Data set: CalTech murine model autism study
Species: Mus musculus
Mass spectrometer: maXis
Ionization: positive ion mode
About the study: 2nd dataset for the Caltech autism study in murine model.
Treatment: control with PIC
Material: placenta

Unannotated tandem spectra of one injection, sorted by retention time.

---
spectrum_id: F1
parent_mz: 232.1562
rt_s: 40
mz: [232.1569, 215.0945, 206.9947, 191.9713, 187.1087, 175.0287, 174.0792, 173.0802, 168.9812, 162.9693, 151.9776, 133.0556, 126.1087, 120.9751, 118.9798, 85.0300]
intensity: [100, 6, 9, 12, 13, 11, 11, 10, 5, 17, 8, 14, 8, 5, 10, 45]

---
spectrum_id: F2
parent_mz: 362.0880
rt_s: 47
mz: [362.0883, 351.2617, 339.8618, 337.2113, 329.0137, 221.0589, 214.0307, 188.0776, 174.0613, 166.0887, 152.0562, 149.0246, 137.0592, 136.0633]
intensity: [72, 7, 5, 6, 6, 6, 8, 10, 8, 6, 6, 14, 7, 100]

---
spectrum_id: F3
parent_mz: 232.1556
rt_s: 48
mz: [232.1521, 208.9736, 180.9771, 179.9651, 144.9591, 144.1074, 140.0768, 139.0432, 134.9770, 104.1067, 85.0307]
intensity: [100, 9, 10, 6, 10, 17, 14, 10, 9, 10, 28]

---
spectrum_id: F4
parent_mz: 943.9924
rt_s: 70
mz: [943.9912, 922.0021, 854.9364, 793.0339, 781.7417, 767.8337, 764.0880, 736.4969, 689.6112, 685.3978, 635.0043, 606.8792, 605.0023, 578.8425, 575.8738, 532.0272, 457.0705, 387.0167, 342.3252, 286.9595]
intensity: [100, 5, 6, 14, 11, 6, 5, 10, 8, 9, 10, 14, 5, 6, 6, 5, 7, 14, 6, 10]

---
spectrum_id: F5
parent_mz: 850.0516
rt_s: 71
mz: [850.0491, 809.0015, 808.0061, 807.9191, 774.5267, 746.3806, 699.3337, 686.7101, 676.9587, 675.9850, 624.4825, 564.4649, 486.9373, 477.8862, 451.9455, 431.8858, 351.4350, 295.9405, 294.9611, 245.9337, 241.1097, 212.0883]
intensity: [31, 32, 100, 15, 10, 12, 8, 8, 8, 19, 11, 12, 10, 9, 17, 10, 9, 10, 7, 8, 8, 8]

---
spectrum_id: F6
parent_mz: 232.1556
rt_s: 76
mz: [232.1530, 214.1642, 203.0103, 190.9681, 188.8665, 180.9821, 174.0883, 173.0776, 162.9713, 144.9757, 144.0950, 136.9257, 128.9454, 85.0281]
intensity: [100, 4, 4, 3, 3, 4, 4, 11, 2, 2, 2, 4, 3, 22]

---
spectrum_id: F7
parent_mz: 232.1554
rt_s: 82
mz: [232.1565, 213.0002, 208.9744, 208.7605, 197.1306, 190.9712, 186.9403, 185.9769, 185.1331, 179.9694, 176.9720, 173.0843, 168.0541, 162.9685, 146.1059, 110.0731, 85.0296]
intensity: [100, 2, 5, 3, 3, 8, 2, 3, 2, 3, 2, 25, 2, 2, 2, 4, 34]

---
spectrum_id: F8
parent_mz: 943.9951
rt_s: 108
mz: [943.9927, 922.0325, 838.8755, 822.2922, 791.1208, 774.8916, 764.4112, 717.5952, 687.9656, 657.0213, 610.6206, 591.8373, 565.9545, 511.8933, 509.4377, 501.3822, 486.1127, 485.0884, 481.9932, 351.9872, 291.0664, 190.9622]
intensity: [100, 11, 15, 8, 9, 9, 9, 8, 13, 7, 12, 8, 7, 8, 10, 12, 16, 9, 10, 7, 8, 13]

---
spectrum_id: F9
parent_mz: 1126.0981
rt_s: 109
mz: [1037.3726, 923.0171, 922.0903, 922.0059, 908.9642, 880.1380, 844.8315, 669.0447, 616.4711, 580.5415, 504.9427, 479.1826, 207.1013, 206.1016, 205.0982, 189.0741, 188.0715, 187.9385, 159.0904, 146.0612, 132.0801, 118.0668]
intensity: [3, 10, 2, 42, 2, 2, 2, 2, 2, 2, 2, 2, 4, 13, 100, 7, 56, 2, 4, 9, 3, 5]

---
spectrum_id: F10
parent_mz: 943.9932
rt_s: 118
mz: [944.0008, 932.9182, 921.9906, 851.3439, 848.3306, 763.7144, 739.4966, 738.4946, 705.8992, 661.8755, 644.0132, 628.9235, 555.8317, 555.0244, 506.4184, 432.8936, 390.1220, 371.0560, 367.9309, 338.9984, 294.0349, 255.9138]
intensity: [100, 9, 10, 8, 12, 10, 19, 12, 12, 8, 7, 9, 8, 10, 11, 12, 11, 11, 8, 8, 8, 9]

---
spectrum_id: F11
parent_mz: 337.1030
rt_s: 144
mz: [337.1052, 335.0679, 322.7149, 320.2790, 317.0192, 311.1829, 293.0080, 292.9597, 289.2571, 270.0746, 260.0050, 219.9811, 192.0684, 189.0201, 179.0735, 174.9762]
intensity: [100, 6, 4, 4, 8, 6, 5, 9, 5, 9, 9, 7, 5, 8, 12, 5]

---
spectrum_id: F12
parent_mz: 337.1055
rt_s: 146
mz: [337.1060, 335.1509, 326.9717, 306.9809, 289.0212, 280.9900, 262.9548, 257.9799, 243.0417, 229.0056, 223.9757, 223.9275, 220.9959, 215.0474, 208.0906, 193.0410, 191.9377, 188.1177, 170.1754, 143.0829, 84.0809]
intensity: [100, 5, 6, 4, 15, 6, 6, 7, 9, 15, 7, 9, 10, 7, 10, 6, 5, 6, 7, 10, 6]

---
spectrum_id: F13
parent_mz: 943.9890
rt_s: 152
mz: [943.9871, 907.0212, 895.7344, 841.6003, 836.3116, 824.3459, 740.2791, 715.0308, 714.2997, 671.0010, 670.7295, 641.4861, 630.9211, 572.9281, 541.1865, 515.9701, 465.5217, 441.3544, 287.6945, 193.9890, 135.0050, 96.9253]
intensity: [100, 7, 7, 14, 5, 7, 7, 6, 9, 6, 6, 7, 7, 7, 6, 6, 10, 7, 10, 6, 7, 6]

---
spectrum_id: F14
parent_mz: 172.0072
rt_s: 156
mz: [172.0057, 168.0190, 153.9956, 150.0158, 129.9953, 105.0244, 88.9512, 84.9589]
intensity: [100, 21, 23, 19, 27, 7, 7, 16]

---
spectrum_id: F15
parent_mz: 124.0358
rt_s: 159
mz: [124.0396, 84.9602, 80.0430]
intensity: [100, 41, 39]

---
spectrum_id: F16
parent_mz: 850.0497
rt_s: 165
mz: [809.0114, 807.9932, 792.9843, 738.8845, 728.9432, 722.8559, 712.0336, 694.6307, 691.5024, 678.9113, 675.9795, 622.9466, 563.9667, 422.8622, 319.9422, 314.0069, 287.9967, 259.9483, 254.7872, 246.9150, 160.0316, 142.9362]
intensity: [15, 100, 8, 11, 8, 8, 8, 8, 8, 9, 22, 9, 8, 8, 9, 12, 9, 8, 10, 8, 7, 9]

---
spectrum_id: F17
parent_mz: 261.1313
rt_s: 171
mz: [261.1324, 239.9890, 237.0216, 227.9798, 223.0445, 214.1016, 205.0967, 198.9600, 191.0235, 183.0192, 152.0715, 149.0180, 120.0823, 86.9825]
intensity: [100, 10, 7, 7, 9, 9, 6, 7, 15, 7, 11, 10, 6, 6]

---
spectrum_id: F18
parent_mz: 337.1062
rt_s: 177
mz: [337.1062, 322.0691, 315.8982, 312.0108, 309.0491, 304.9820, 286.9532, 284.9029, 279.1581, 267.9975, 264.9392, 263.0018, 257.2450, 255.9986, 249.0539, 248.2226, 210.9365, 206.9750, 203.0718, 143.0918, 115.0423, 104.0547]
intensity: [100, 10, 6, 7, 7, 9, 5, 5, 8, 8, 8, 8, 7, 12, 6, 10, 5, 7, 6, 8, 11, 9]

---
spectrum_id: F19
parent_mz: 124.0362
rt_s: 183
mz: [99.9482, 80.0455]
intensity: [68, 100]

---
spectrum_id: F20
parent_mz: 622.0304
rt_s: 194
mz: [622.0264, 619.2135, 603.7830, 558.9437, 558.0101, 540.9957, 539.9993, 528.0175, 475.9771, 459.3282, 413.9829, 413.9483, 406.2634, 398.9503, 381.1405, 332.9356, 331.9565, 290.9285, 289.9454, 267.9410, 183.9568, 84.0830]
intensity: [100, 3, 3, 2, 5, 3, 11, 3, 3, 4, 3, 4, 3, 3, 3, 3, 3, 5, 3, 3, 2, 3]

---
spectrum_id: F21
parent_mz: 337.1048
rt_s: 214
mz: [337.1052, 313.0040, 283.0719, 281.0540, 272.9605, 258.0336, 256.0059, 252.2197, 250.1246, 247.1085, 209.9894, 200.0836, 185.1792, 175.1385, 175.0904, 142.0884, 141.1209, 134.0486, 118.0624, 98.0213, 86.0975, 81.0346]
intensity: [100, 10, 16, 10, 14, 11, 13, 9, 10, 9, 8, 14, 19, 9, 12, 11, 13, 8, 11, 15, 15, 12]

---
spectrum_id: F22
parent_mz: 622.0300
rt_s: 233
mz: [622.0302, 619.3045, 619.2498, 602.9059, 594.4244, 552.7245, 540.0059, 533.3522, 489.5192, 477.9916, 477.1258, 456.0096, 415.0317, 413.9764, 337.1062, 331.9539, 274.9404, 271.9510, 129.1019, 106.0499, 86.0606, 84.0828]
intensity: [100, 4, 4, 5, 3, 5, 5, 4, 3, 4, 4, 3, 4, 4, 9, 3, 4, 4, 11, 8, 3, 4]

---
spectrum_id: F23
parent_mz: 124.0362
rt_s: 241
mz: [91.9526, 80.0502, 78.0412]
intensity: [94, 100, 57]

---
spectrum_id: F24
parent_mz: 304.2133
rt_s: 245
mz: [304.2145, 300.9199, 299.1259, 296.9877, 275.0924, 265.1927, 257.0119, 245.1341, 225.1595, 221.0323, 216.9510, 216.1003, 211.9897, 209.0177, 201.1266, 181.0415, 145.0522, 144.1040, 136.9934, 112.1206, 103.0401, 85.0301]
intensity: [100, 5, 11, 5, 11, 4, 6, 7, 5, 5, 8, 4, 7, 6, 6, 10, 8, 16, 6, 5, 4, 52]

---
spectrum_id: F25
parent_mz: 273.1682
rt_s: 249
mz: [273.1706, 263.1831, 225.1368, 217.1923, 213.0042, 204.1160, 198.1006]
intensity: [100, 10, 13, 10, 5, 11, 8]

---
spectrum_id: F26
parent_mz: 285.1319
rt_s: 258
mz: [285.1280, 283.1179, 277.0160, 267.0413, 252.1268, 247.0446, 234.0884, 227.0051, 213.0820, 194.0047, 188.8165, 182.0019, 176.1370, 172.0588, 164.0176, 154.1293, 149.0165, 147.9620, 147.0026, 103.0258, 99.0238, 85.0291]
intensity: [100, 8, 6, 6, 9, 5, 7, 8, 6, 6, 6, 8, 6, 8, 8, 9, 7, 10, 10, 4, 8, 6]

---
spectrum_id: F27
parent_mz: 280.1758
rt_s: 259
mz: [280.1720, 274.0435, 264.1552, 263.2141, 263.1476, 262.7958, 256.0482, 239.0462, 235.0238, 225.0287, 210.0791, 201.0935, 192.9421, 186.9846, 170.9904, 160.0504, 157.0118, 138.9889, 113.0586, 113.0321, 112.0321, 83.0854]
intensity: [9, 15, 15, 8, 27, 15, 9, 7, 7, 8, 6, 10, 12, 9, 9, 15, 9, 12, 100, 9, 9, 17]

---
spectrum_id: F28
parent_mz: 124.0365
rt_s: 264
mz: [124.0395, 84.9574, 78.0361]
intensity: [100, 23, 28]

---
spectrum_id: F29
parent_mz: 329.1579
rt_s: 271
mz: [329.1572, 319.1875, 312.0622, 302.2667, 285.1958, 283.0036, 281.0608, 263.0829, 260.9087, 256.0017, 252.0666, 248.0077, 244.1231, 238.0121, 220.8854, 220.0002, 212.1291, 209.0204, 197.0427, 192.9877, 149.0651, 109.1004]
intensity: [100, 5, 7, 5, 4, 6, 5, 4, 4, 12, 5, 4, 4, 5, 6, 6, 5, 8, 5, 5, 10, 5]

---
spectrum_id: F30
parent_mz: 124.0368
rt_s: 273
mz: [80.0516]
intensity: [100]

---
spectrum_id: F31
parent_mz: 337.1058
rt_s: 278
mz: [337.1081, 335.1904, 323.0508, 312.9079, 301.1128, 275.0341, 266.9581, 264.9951, 264.0201, 235.0739, 234.9841, 229.1058, 221.0386, 221.0047, 193.0104, 190.9237, 184.0148, 175.0035, 166.9813, 162.0103, 123.0454, 120.0815]
intensity: [100, 8, 8, 10, 13, 7, 7, 10, 8, 8, 7, 9, 10, 8, 10, 7, 11, 10, 8, 7, 9, 7]

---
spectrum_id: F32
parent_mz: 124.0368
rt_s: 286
mz: [124.0402, 84.9324, 75.9759]
intensity: [100, 30, 80]

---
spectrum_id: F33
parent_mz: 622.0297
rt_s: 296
mz: [622.0281, 620.2560, 618.9052, 561.8958, 558.1117, 539.9875, 504.1167, 430.2552, 415.9719, 393.9667, 391.1938, 328.7830, 309.9569, 269.9375, 251.9682, 245.9381, 243.9438, 240.1270, 227.1020, 157.0601, 131.0045, 104.0531]
intensity: [100, 13, 4, 4, 3, 5, 3, 3, 3, 4, 3, 3, 4, 4, 3, 4, 3, 4, 3, 4, 4, 6]

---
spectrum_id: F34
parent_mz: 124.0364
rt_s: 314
mz: [115.0291, 84.9607]
intensity: [86, 100]

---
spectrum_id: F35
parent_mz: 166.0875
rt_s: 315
mz: [166.0859, 162.0068, 155.0320, 151.0969, 151.0610, 143.9979, 142.0039, 125.9892, 123.0624, 120.9851, 109.0497, 107.0879, 107.0635, 102.9727, 84.9602]
intensity: [100, 39, 11, 7, 27, 76, 11, 12, 5, 14, 6, 4, 9, 12, 33]

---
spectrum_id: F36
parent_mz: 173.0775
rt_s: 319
mz: [168.0283, 163.0197, 151.9713, 151.9448, 150.0158, 149.9416, 132.8898, 132.0032, 131.9297, 129.0630, 128.9898, 115.9417, 108.0455]
intensity: [12, 15, 13, 12, 100, 13, 16, 14, 10, 7, 18, 22, 14]

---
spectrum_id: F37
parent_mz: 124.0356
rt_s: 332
mz: [85.5192]
intensity: [100]

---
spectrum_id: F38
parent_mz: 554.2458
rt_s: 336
mz: [554.2473, 551.2976, 540.2930, 539.2896, 538.2727, 537.2383, 536.2332, 520.2696, 519.2314, 519.1460, 518.2261, 508.9917, 502.2138, 502.1596, 501.2192, 500.2174, 484.2590, 442.4737, 439.3763, 395.2833, 395.2553, 238.0051]
intensity: [100, 1, 1, 1, 6, 4, 10, 2, 4, 1, 8, 1, 3, 1, 2, 7, 2, 1, 1, 1, 1, 1]

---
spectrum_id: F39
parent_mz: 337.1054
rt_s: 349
mz: [337.1046, 335.2262, 335.1698, 327.0488, 319.1730, 300.9349, 297.3230, 278.0260, 271.2585, 271.0669, 267.0064, 263.1536, 258.9533, 239.0917, 229.0007, 225.0326, 201.1301, 181.0786, 156.9529, 141.1298, 131.0076, 89.0540]
intensity: [100, 35, 16, 13, 12, 7, 9, 9, 6, 7, 16, 9, 10, 9, 9, 11, 8, 9, 9, 13, 7, 11]

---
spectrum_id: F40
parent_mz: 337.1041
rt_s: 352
mz: [335.2186, 316.0466, 312.0151, 290.0613, 287.0597, 265.0060, 264.9149, 249.1483, 247.0654, 244.8854, 233.0965, 233.0134, 226.9108, 215.1349, 211.1491, 207.0312, 175.9373, 173.1373, 163.1133, 149.0144, 143.0566, 123.0455]
intensity: [94, 76, 61, 51, 71, 94, 49, 63, 49, 51, 59, 100, 51, 78, 55, 59, 73, 51, 65, 67, 53, 80]

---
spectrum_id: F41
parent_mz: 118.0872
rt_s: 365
mz: [118.0877, 108.3774, 104.5373, 76.9264]
intensity: [100, 3, 7, 6]

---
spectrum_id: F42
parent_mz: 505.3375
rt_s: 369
mz: [505.3364, 502.4600, 501.4824, 500.2530, 467.2637, 439.4855, 426.9178, 421.0718, 417.1458, 401.1630, 378.1519, 361.4398, 352.9474, 340.9326, 303.8839, 276.0063, 273.9812, 271.2057, 251.9655, 245.1502, 196.0347, 179.8287]
intensity: [100, 5, 3, 4, 4, 5, 5, 3, 5, 3, 5, 4, 4, 3, 3, 4, 5, 3, 4, 3, 3, 3]

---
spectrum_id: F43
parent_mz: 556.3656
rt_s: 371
mz: [556.3667, 554.5302, 553.2970, 528.0094, 526.5055, 520.3425, 502.3329, 484.3245, 484.1629, 459.8683, 441.2572, 381.3225, 369.2283, 364.8646, 363.3199, 301.0309, 275.2725, 265.1967, 251.1818, 207.1386, 157.1034, 129.0542]
intensity: [100, 14, 20, 12, 14, 14, 38, 29, 14, 13, 12, 23, 13, 12, 16, 14, 15, 13, 15, 13, 13, 14]

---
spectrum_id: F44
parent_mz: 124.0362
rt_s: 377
mz: [105.9349, 84.9627, 80.0513]
intensity: [25, 60, 100]

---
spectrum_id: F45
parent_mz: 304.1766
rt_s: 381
mz: [302.2035, 285.1616, 279.0388, 275.0948, 259.1255, 257.0055, 250.9241, 249.1023, 248.0062, 243.0530, 228.0199, 222.9691, 203.0877, 190.9909, 185.0806, 175.0296, 147.0264, 139.0047, 129.0187, 125.0499, 113.0609, 89.0614]
intensity: [21, 10, 10, 8, 15, 14, 10, 9, 14, 14, 11, 12, 10, 10, 43, 19, 9, 21, 20, 11, 100, 15]

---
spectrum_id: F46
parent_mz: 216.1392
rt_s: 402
mz: [216.1385, 204.1141, 201.0169, 194.0255, 192.9696, 177.0953, 172.9523, 172.0779, 169.0853, 167.0152, 149.0027, 144.0820, 135.9637, 133.9303, 96.0904, 81.9395]
intensity: [100, 11, 6, 9, 8, 9, 7, 15, 11, 6, 9, 12, 13, 8, 7, 12]

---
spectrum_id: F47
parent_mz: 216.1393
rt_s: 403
mz: [216.1382, 211.0174, 206.0006, 199.1196, 197.1564, 195.0203, 193.9197, 193.0051, 192.0126, 191.9177, 178.1743, 172.0759, 160.1146, 159.1036, 132.9980, 131.0102, 123.0844, 117.0573, 95.0860]
intensity: [100, 9, 7, 8, 5, 4, 5, 8, 14, 7, 11, 7, 12, 4, 6, 9, 8, 6, 6]

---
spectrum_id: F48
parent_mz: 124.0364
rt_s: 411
mz: [124.0402, 113.9560, 106.0327]
intensity: [100, 15, 46]

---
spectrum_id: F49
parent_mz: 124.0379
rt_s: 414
mz: [112.9638]
intensity: [100]

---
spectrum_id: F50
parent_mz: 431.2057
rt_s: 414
mz: [429.2807, 429.2237, 403.1276, 395.1660, 362.1349, 360.9857, 357.9475, 308.0790, 299.9096, 298.1429, 297.1313, 290.1000, 267.0271, 247.0411, 169.0665, 151.0751, 134.0715, 133.0654, 129.0554, 111.0477, 107.0883, 79.0862]
intensity: [8, 8, 5, 4, 3, 3, 3, 4, 3, 10, 38, 4, 3, 4, 3, 3, 16, 100, 3, 3, 6, 3]

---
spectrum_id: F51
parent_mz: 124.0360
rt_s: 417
mz: [105.0474, 100.0294, 80.0425]
intensity: [55, 100, 70]

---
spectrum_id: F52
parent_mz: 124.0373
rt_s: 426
mz: [124.0394, 84.9620, 78.0337]
intensity: [36, 100, 39]

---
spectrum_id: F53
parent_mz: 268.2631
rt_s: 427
mz: [268.2620, 266.1433, 251.2023, 250.1051, 248.9937, 239.0507, 227.1747, 214.1552, 179.1056, 164.0579, 121.0308, 117.0938]
intensity: [100, 13, 7, 8, 12, 5, 14, 10, 7, 13, 8, 9]

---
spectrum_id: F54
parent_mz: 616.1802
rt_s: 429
mz: [616.1785, 614.1732, 571.1887, 559.1760, 558.1658, 557.1661, 555.1739, 543.1415, 520.9158, 516.0792, 499.1557, 498.1467, 497.1347, 496.1598, 483.1237, 463.4000, 437.1942, 421.8539, 355.1909, 350.9407, 308.1966, 149.0575]
intensity: [100, 4, 2, 5, 14, 54, 5, 2, 2, 2, 15, 31, 7, 5, 2, 2, 2, 2, 2, 2, 3, 2]

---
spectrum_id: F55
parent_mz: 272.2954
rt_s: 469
mz: [272.2940, 254.9109, 254.2905, 249.0723, 246.9819, 243.0954, 235.7739, 231.8583, 228.9765, 210.9675, 209.0258, 190.9661, 175.1102, 172.9498, 137.0296, 136.9136, 123.1168, 118.9205]
intensity: [100, 3, 4, 2, 5, 3, 3, 2, 7, 2, 2, 4, 3, 10, 3, 2, 3, 6]

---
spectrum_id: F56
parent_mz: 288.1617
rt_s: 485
mz: [288.1611, 286.1662, 286.1253, 280.0835, 277.1542, 268.1498, 241.1033, 240.1006, 240.0560, 231.9674, 227.0184, 216.9699, 210.9818, 196.1761, 184.0750, 183.0275, 181.0340, 149.9617, 136.9322, 135.9214, 112.9962, 104.1136]
intensity: [26, 12, 12, 11, 76, 41, 14, 94, 12, 12, 14, 12, 13, 11, 100, 14, 12, 17, 13, 11, 14, 21]

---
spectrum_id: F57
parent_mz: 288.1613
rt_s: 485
mz: [288.1646, 286.1578, 277.3258, 277.1562, 276.8394, 274.2756, 268.3096, 268.1481, 266.9124, 258.1468, 240.0989, 228.9766, 224.0991, 199.9713, 198.9677, 184.0724, 182.0776, 162.9478, 136.9236, 125.0011, 112.9917, 83.0884]
intensity: [27, 33, 20, 100, 16, 16, 16, 26, 18, 14, 75, 14, 13, 14, 15, 94, 20, 22, 15, 32, 14, 18]

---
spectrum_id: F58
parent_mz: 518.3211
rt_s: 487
mz: [518.3192, 516.3135, 515.7931, 515.3097, 502.3355, 497.2595, 488.6916, 460.2527, 459.2531, 448.9809, 407.2246, 337.2703, 314.2794, 313.2755, 240.1087, 229.0252, 185.0770, 184.0752, 146.9826, 125.0029, 104.1090, 86.0985]
intensity: [94, 5, 8, 5, 12, 7, 4, 14, 25, 4, 4, 5, 8, 37, 5, 4, 10, 100, 24, 4, 40, 15]

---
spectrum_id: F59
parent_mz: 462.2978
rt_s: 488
mz: [462.2990, 437.0723, 362.9127, 353.2259, 339.2521, 310.9175, 308.2972, 308.2422, 290.2840, 286.0325, 228.9109, 199.0612, 179.9636, 177.1336, 175.1536, 154.9435, 149.1005, 135.1255, 119.0873, 118.9192, 98.9824, 82.0685]
intensity: [100, 7, 7, 6, 7, 6, 29, 12, 59, 8, 6, 9, 8, 8, 6, 6, 6, 7, 7, 6, 7, 12]

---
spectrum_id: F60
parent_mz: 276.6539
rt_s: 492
mz: [274.0098, 268.3085, 267.8939, 255.9984, 240.9626, 240.1035, 217.9910, 215.9380, 214.1249, 203.1792, 184.0687, 182.9510, 180.9609, 170.7958, 165.0418, 125.0063, 104.1084, 95.0867]
intensity: [35, 67, 100, 56, 47, 37, 49, 47, 47, 58, 53, 49, 60, 49, 67, 70, 44, 88]
